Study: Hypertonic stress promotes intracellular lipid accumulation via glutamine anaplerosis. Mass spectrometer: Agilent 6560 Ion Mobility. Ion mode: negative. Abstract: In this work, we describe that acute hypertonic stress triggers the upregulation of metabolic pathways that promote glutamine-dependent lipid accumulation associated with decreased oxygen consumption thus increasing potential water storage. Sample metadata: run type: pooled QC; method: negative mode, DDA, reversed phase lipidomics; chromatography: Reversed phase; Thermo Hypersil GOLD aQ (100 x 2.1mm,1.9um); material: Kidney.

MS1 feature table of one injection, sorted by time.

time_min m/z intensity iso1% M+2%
12.29 1543.1064 4.5e3 - -
12.31 894.5475 9.7e3 - -
12.31 1634.1323 7.2e3 124 61
12.31 673.4841 5.6e3 - -
12.31 635.5427 4.2e3 47 -
12.32 705.5157 5.1e3 46 -
12.32 1506.0841 5.0e3 70 -
12.32 691.5111 4.3e3 - -
12.35 768.5273 4.7e3 48 -
12.38 1555.1394 7.9e3 102 73
12.38 1547.0954 3.9e3 - -
12.40 708.4981 8.4e3 47 17
12.40 849.5650 5.1e3 - -
12.40 731.5310 3.4e3 - -
12.42 737.5382 3.5e3 - -
12.44 1538.1081 8.9e3 - -
12.44 1391.0583 6.5e3 82 48
12.45 1575.0582 4.1e3 87 -
12.45 1476.1365 4.0e3 - -
12.46 1651.0796 5.0e3 109 56
12.46 1520.2761 4.1e3 89 50
12.46 832.5600 3.8e3 66 -
12.46 850.6210 3.4e3 51 -
12.47 722.6171 5.7e3 54 -
12.47 953.5365 5.2e3 71 -
12.47 1502.1461 5.0e3 91 -
12.47 1573.1630 3.4e3 95 -
12.49 1522.0769 9.9e3 - -
12.49 1417.0739 5.4e3 94 52
12.49 676.5380 3.3e3 - -
12.51 698.5566 7.3e3 53 -
12.51 1601.0651 4.8e3 93 -
12.51 848.5441 3.5e3 - -
12.52 1494.0334 1.0e4 - -
12.52 814.5023 6.9e3 - -
12.52 1512.0568 5.2e3 102 -
12.52 675.5344 5.1e3 - -
12.52 1583.0556 3.7e3 - -
12.53 1567.0851 8.8e3 - -
12.53 1462.0276 6.8e3 - -
12.53 1476.1032 6.1e3 - -
12.54 1520.0518 5.8e3 - -
12.55 1609.0676 6.7e3 132 -
12.56 824.5793 8.6e3 - -
12.56 1475.0867 4.5e3 - -
12.56 585.4835 3.6e3 - -
12.58 1271.0138 8.5e3 68 30
12.58 1521.0534 7.7e3 - -
12.58 1463.0331 6.7e3 - -
12.59 797.5342 8.0e3 - -
12.59 721.5016 5.9e3 - -
12.59 798.5576 5.7e3 - -
12.59 718.5244 5.0e3 40 -
12.60 522.4890 6.3e3 44 -
12.60 1420.0390 5.7e3 86 43
12.62 1539.1045 7.4e3 - -
12.62 815.5067 5.7e3 - -
12.62 865.5703 4.5e3 - -
12.62 929.5366 3.9e3 - -
12.63 794.5354 8.5e3 49 22
12.63 661.5563 6.6e3 - -
12.65 1621.1350 1.0e4 58 -
12.65 1646.1327 7.0e3 53 28
12.65 1565.1183 7.0e3 102 -
12.65 1636.0898 4.9e3 - -
12.65 649.5572 4.1e3 - -
12.65 1653.1287 3.4e3 128 76
12.67 1523.0815 8.3e3 89 -
12.67 1464.0401 6.6e3 64 -
12.67 816.5151 5.8e3 - -
12.67 1514.0636 3.4e3 - -
12.67 662.5603 3.3e3 - -
12.69 1454.0587 5.9e3 87 55
12.69 782.5274 4.3e3 54 -
12.69 1489.0587 3.9e3 - -
12.70 726.5100 5.2e3 - -
12.70 1500.0876 4.3e3 - -
12.71 1557.1107 6.5e3 109 -
12.71 1492.0627 6.0e3 - -
12.71 1549.0949 4.1e3 73 -
12.71 841.5213 4.1e3 81 -
12.71 745.5194 3.9e3 - -
12.71 1537.0862 3.3e3 - -
12.73 1518.0798 1.0e4 92 54
12.73 782.4980 7.1e3 59 -
12.73 473.2823 4.0e3 - -
12.74 1493.0702 4.7e3 - -
12.74 1578.0993 4.1e3 - -
12.75 841.5783 6.9e3 - -
12.75 732.5154 6.1e3 47 -
12.75 896.5644 6.0e3 - -
12.75 1552.0926 4.9e3 81 -
12.75 594.5103 4.8e3 46 -
12.75 612.5206 4.3e3 52 -
12.75 824.5639 4.0e3 - -
12.77 1544.0996 8.3e3 94 52
12.77 899.5677 6.8e3 65 -
12.77 665.6077 4.6e3 49 -
12.77 1612.1360 4.6e3 99 -
12.78 1570.1251 7.7e3 - -
